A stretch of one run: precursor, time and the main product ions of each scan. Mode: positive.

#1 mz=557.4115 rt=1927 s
89.0569 11
97.0948 10
111.1150 9
117.0878 23
131.0699 8
133.0842 100
134.0867 9
177.1115 13
265.1679 18
283.1765 8
309.1879 27
313.3086 51
314.3105 10
327.1972 9
353.2191 28
354.2188 7
357.3352 30
371.2207 11
377.2195 9
397.2408 22
419.3749 9
428.2559 12
441.2664 13
459.2839 10
485.3119 7
503.3112 15
547.3347 18
548.3335 7

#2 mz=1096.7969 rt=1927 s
113.0663 1
117.0900 2
131.0681 1
133.0858 9
1079.7496 1
1094.7877 1
1096.7906 100

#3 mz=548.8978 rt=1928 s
98.0091 11
107.0975 10
120.0481 9
132.0422 16
133.0936 10
275.1678 10
280.2376 8
291.2446 15
296.3272 41
297.2788 100
298.3456 64
299.3515 14
303.1028 8
308.1882 8
315.2184 8
329.2586 10
336.2494 10
370.3132 8
384.3209 8
389.1928 9
408.4951 8
447.3492 9
521.3989 10
534.3699 9
535.4608 9
546.3698 11
546.5870 15
547.3630 18

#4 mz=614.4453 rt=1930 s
95.0827 33
97.0975 30
109.1069 29
111.1148 48
117.0871 28
133.0840 100
265.1622 50
283.1700 42
285.2772 47
295.2929 24
295.6871 26
309.1905 49
327.2096 28
329.3049 34
339.3301 82
353.2162 54
383.3447 66
384.3456 26
397.2438 64
415.2473 64
461.3731 21
472.2848 20
481.2938 21
591.3596 24
595.4645 46
597.4614 22
605.9311 31
612.4950 55

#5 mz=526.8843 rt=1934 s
66.8971 4
89.0567 5
103.0695 3
117.0857 11
131.1028 5
257.2408 11
283.1649 7
303.1988 4
313.3177 3
315.2883 100
316.2906 33
317.2921 8
327.2015 24
328.2144 7
334.3019 5
353.2222 5
373.3457 7
374.3476 5
380.3746 4
449.3872 4
507.4192 18
508.4325 11
509.4168 10
510.4047 7
523.6126 9
524.4301 8
524.6094 37
525.3454 5

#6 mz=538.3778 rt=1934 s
117.0891 6
133.0847 26
265.1612 3
284.3254 4
298.3434 5
309.1956 4
313.3157 3
503.3057 3
536.6105 100

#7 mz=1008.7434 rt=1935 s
89.0524 1
97.0972 1
111.1270 1
117.0860 2
131.0642 1
133.0823 4
313.3031 1
397.2189 1
441.2649 1
991.7089 3
992.7297 2
993.7167 1
1003.3915 1
1004.1295 1
1008.7397 100

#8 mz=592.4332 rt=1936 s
95.0812 32
97.0953 19
101.0556 17
109.1045 17
111.1174 27
117.0879 24
123.1135 12
131.0677 14
133.0834 100
265.1578 32
277.2783 11
283.1746 14
309.1889 31
327.1992 10
339.3290 49
340.3204 27
353.2166 40
383.3458 27
397.2391 21
430.2562 10
441.2675 22
450.2702 19
459.2906 11
489.4112 18
547.3318 15
569.3010 11
573.3862 14
575.3870 10

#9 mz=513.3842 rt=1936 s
89.0571 12
97.1021 7
111.1165 10
117.0899 25
133.0845 100
139.1404 7
177.1097 8
265.1616 12
283.1757 14
289.2267 9
309.1897 32
313.3093 33
327.2005 16
353.2146 30
354.2128 9
357.3407 23
377.2192 8
384.2378 14
384.7295 7
397.2388 17
415.2493 18
441.2655 14
459.2749 17
472.1091 7
473.0906 9
503.3087 44
504.3056 7

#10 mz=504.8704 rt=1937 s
91.0473 80
107.0809 31
116.0514 100
133.0785 58
254.1674 39
265.1658 41
283.2624 43
297.2708 54
301.2135 31
302.1095 32
324.2978 30
336.2261 45
343.2376 34
352.2878 38
359.2256 35
360.1882 60
361.1930 35
377.2357 29
380.3609 34
412.1634 29
416.3131 38
442.3823 40
447.3830 36
475.1404 32
485.3362 74
486.2311 38
489.2778 32
502.4599 63

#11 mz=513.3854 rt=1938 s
89.0568 11
97.0961 8
111.1149 13
117.0858 19
133.0853 100
134.0857 9
177.1161 18
265.1613 21
283.1695 11
309.1891 35
313.3087 42
327.2037 13
353.2144 29
354.2096 9
357.3314 30
358.3369 8
371.2292 8
377.2164 11
384.2359 8
397.2414 17
415.2618 13
419.3643 9
441.2734 9
459.2784 34
471.1081 9
503.3078 43

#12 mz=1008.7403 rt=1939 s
89.0549 1
117.0908 3
131.0673 1
133.0839 8
134.0871 1
313.3045 1
357.3331 1
485.2930 1
991.7120 4
992.7014 3
993.7142 1
1008.7375 100

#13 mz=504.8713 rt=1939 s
107.0994 61
133.0901 66
155.8195 61
251.1737 85
268.2112 84
284.3201 64
289.2096 75
300.0875 52
302.2855 66
305.1889 67
309.1991 56
341.3224 64
346.3788 64
359.2142 52
362.2614 59
411.3176 51
430.1830 52
437.3341 51
455.3215 57
460.2471 52
460.9868 49
481.2599 51
485.2977 74
486.3493 100
488.3553 61
488.5585 51
502.3205 66
503.3203 85

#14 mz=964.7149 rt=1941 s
97.0944 1
117.0899 4
131.0665 2
133.0831 13
134.0944 1
309.1951 1
314.3047 1
357.3342 2
358.3405 2
398.2413 2
485.2888 2
486.2923 1
529.3138 1
530.3181 1
573.3465 1
684.5361 1
947.7007 5
948.2155 1
948.6880 17
949.6866 8
950.6887 2
950.8432 1
960.3748 1
960.8902 1
961.2197 1
962.1362 1
962.8342 1
964.7093 100

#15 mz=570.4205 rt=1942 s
95.0767 20
97.0982 53
109.0970 20
111.1127 36
117.0882 28
125.1338 17
133.0842 68
265.1519 19
285.2844 51
309.1889 36
327.1890 17
329.3026 100
330.3028 40
339.3244 21
349.1753 16
353.2172 22
371.2239 58
383.3524 23
384.3622 15
428.2645 29
435.3625 27
441.2628 15
503.3052 20
547.3333 22
551.4587 20
552.4509 18
553.4445 25
568.4681 36

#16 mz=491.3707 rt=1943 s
97.0961 14
103.0392 23
111.1053 17
117.0904 24
133.0876 100
267.1967 13
283.1808 35
289.1600 15
311.1892 14
327.1949 32
333.1784 12
340.2112 17
353.2098 16
357.3316 43
362.2202 25
371.2230 25
375.3496 15
377.2032 22
415.2510 14
416.2457 16
457.3639 21
459.2795 54
460.2835 29
471.3504 17
477.3707 23
481.2589 24
489.3110 27

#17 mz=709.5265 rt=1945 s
101.0517 8
115.0700 14
116.0757 9
117.0911 92
118.0911 14
262.1932 18
269.7090 10
271.2086 18
273.1970 13
291.2147 48
299.7356 14
300.2370 10
323.2895 9
324.3145 8
349.2566 100
350.2527 15
390.2498 9
407.3042 63
424.3178 10
429.2792 16
465.3426 63
466.3430 20
484.3399 10
498.3464 15
551.6087 10
598.4457 10
709.5172 39

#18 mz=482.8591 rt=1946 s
90.0566 31
107.0802 21
111.1304 22
169.1970 28
186.0905 27
268.1086 19
271.2659 86
283.1756 57
284.1890 27
287.2405 21
316.2876 31
319.2542 31
330.3020 22
347.3184 45
357.3414 19
371.2204 27
388.3394 23
406.3329 26
439.1316 66
441.1268 100
442.1381 19
445.3260 48
447.4260 19
449.4425 21
465.3830 39
467.3594 49
480.4691 36
481.3398 93

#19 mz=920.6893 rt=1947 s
91.0334 10
111.1128 16
117.0929 12
118.0929 11
131.0636 8
133.0834 35
134.0882 12
135.0960 10
270.2945 8
299.7310 12
310.1951 10
313.3170 14
314.3143 13
327.1995 11
358.3418 26
399.2535 8
400.4269 8
401.3573 9
486.3186 13
506.2224 9
515.0507 10
530.3343 11
797.4109 15
904.6618 23
905.6650 100
905.9691 10
906.6678 18
917.8344 8

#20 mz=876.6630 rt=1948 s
101.0511 7
115.0961 7
116.0587 14
131.0827 7
134.0936 8
276.2065 7
284.1665 6
284.7278 9
292.2065 12
309.1823 8
314.2936 10
387.7802 8
407.2810 8
410.2433 9
413.2523 11
443.2736 8
464.8167 9
471.1105 100
472.1078 7
473.1054 13
485.2984 6
493.3654 6
500.4041 8
619.3035 6
746.5021 8
753.2621 10
860.6478 41
861.6251 30

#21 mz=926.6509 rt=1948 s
46.0058 52
303.8311 46
314.7216 77
322.9388 25
356.0696 35
360.8942 29
361.1473 79
366.7565 100
367.3495 69
401.3126 67
409.9601 40
454.0056 44
468.4060 67
484.3486 79
526.4073 65
540.5803 33
584.3763 56
588.4051 67
592.5105 67
599.9076 42
651.4612 42
707.6710 31
765.7851 52
768.1171 77
912.4725 56
918.0105 27
920.6287 67
926.6521 33

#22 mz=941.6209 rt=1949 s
46.0508 45
271.1803 88
283.1484 15
313.2518 57
395.2987 52
428.3677 20
429.1278 17
461.4521 66
542.1629 71
573.3330 52
597.4998 17
630.6071 45
646.3089 88
756.2397 23
790.2719 49
827.6561 49
841.7938 38
842.4200 28
844.5068 28
860.4680 25
876.3065 26
925.4769 40
929.3927 49
937.6603 17
938.7004 34
939.0739 17
939.6488 100
939.9602 17

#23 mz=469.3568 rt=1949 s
89.0573 26
95.0761 16
98.1116 11
116.0548 18
130.0880 11
132.1087 13
273.0200 17
281.1757 11
283.1701 37
285.1275 13
286.0222 18
288.0184 10
291.1458 11
301.2861 14
309.1979 23
327.2004 11
346.2393 11
373.3663 11
378.3097 11
387.3448 11
450.3651 11
451.3526 19
452.3415 17
459.2688 15
465.4622 12
467.1713 23
467.3461 34
469.3535 100

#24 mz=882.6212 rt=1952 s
136.1231 65
291.3603 20
292.9354 35
322.7375 62
332.9612 15
372.9799 31
377.2994 66
425.2352 48
443.3416 100
459.6514 57
475.1087 25
504.5767 8
526.2657 45
598.4022 69
662.4376 45
664.3361 75
749.5020 23
765.7983 31
798.5416 32
867.5957 20
878.4691 32
879.4079 26
882.6226 78

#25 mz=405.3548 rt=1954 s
84.0121 33
87.0366 87
105.0305 53
120.0597 62
132.0461 70
262.0802 67
272.1339 10
300.2435 80
303.2865 58
321.9325 17
327.1941 65
354.0578 22
354.2604 52
361.3143 57
368.2491 72
385.3487 55
386.2214 85
386.3266 62
387.2411 77
390.2171 50
391.3013 77
403.3165 100

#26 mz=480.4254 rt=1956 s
97.0976 8
105.0653 4
117.0917 4
125.1368 4
139.1454 5
141.1631 3
268.0875 3
270.1093 5
271.2573 36
272.2752 6
282.1049 4
283.1682 10
285.2839 9
295.1502 4
311.2848 4
329.2999 100
330.3135 15
331.3063 6
387.3354 14
387.4624 4
388.3412 7
405.3568 7
427.3659 4
439.1223 15
441.1303 10
463.3933 41
464.3960 20
478.3595 4

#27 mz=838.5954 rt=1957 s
94.8912 1
101.0598 1
122.0473 1
143.1366 2
286.0791 2
290.7213 2
294.9073 1
378.2802 1
379.0493 1
397.2094 2
413.8008 2
455.2861 1
475.4388 1
488.3562 2
494.1880 1
523.6419 1
525.0638 2
570.2985 1
598.5362 2
603.4614 2
621.3976 1
688.4028 2
715.8874 1
750.4574 1
753.1057 2
790.6046 1
805.6288 2
838.5876 100

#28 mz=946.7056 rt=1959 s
95.0738 28
101.0571 100
111.1269 44
116.0786 27
278.0929 44
283.8203 27
298.2897 37
311.2213 29
328.7430 35
339.3190 26
366.7712 32
389.2722 30
425.2974 32
458.1885 24
484.3228 31
485.2856 30
493.3753 24
520.1865 30
547.3971 30
682.9169 27
724.3727 42
765.5067 34
813.6974 40
834.6056 31
883.1135 35
930.6724 25
931.7101 42
932.7297 30

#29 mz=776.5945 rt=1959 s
105.0610 12
111.1270 15
121.0608 14
123.0884 11
133.0882 12
147.0825 15
259.2126 11
316.7733 15
320.2255 16
324.1943 11
355.0475 11
366.2908 11
399.3904 12
407.3134 11
417.3800 10
425.3070 12
428.2681 11
428.4661 11
434.1845 11
447.3353 11
535.4574 13
560.3589 12
561.3933 12
647.4324 55
759.5535 100
760.5564 63
761.5797 21
767.6779 13

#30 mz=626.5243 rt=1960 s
101.0595 5
117.0902 5
119.0835 3
133.0822 7
271.2590 3
283.0280 3
283.2621 5
301.2723 100
302.2762 22
311.2967 3
315.2886 4
319.2881 8
329.2949 4
359.3167 20
360.3158 7
377.3325 3
415.2488 10
417.3409 8
435.3586 4
589.5359 4
609.4874 27
610.4866 10
611.5243 4
623.4044 4
624.5010 4

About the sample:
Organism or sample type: Streptomyces
MS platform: micrOTOF-Q II
Preparation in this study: Cultures in A1 liquid medium extracted with ethyl acetate; reverse phase C18 LC-MS on micrOTOF-Q II, electrospray positive mode.
Setting: deep sea
Method: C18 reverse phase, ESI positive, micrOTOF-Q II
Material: bacterial culture extract
Extract: ethyl acetate
Insecticidal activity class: C
Medium: A1 liquid medium
Study: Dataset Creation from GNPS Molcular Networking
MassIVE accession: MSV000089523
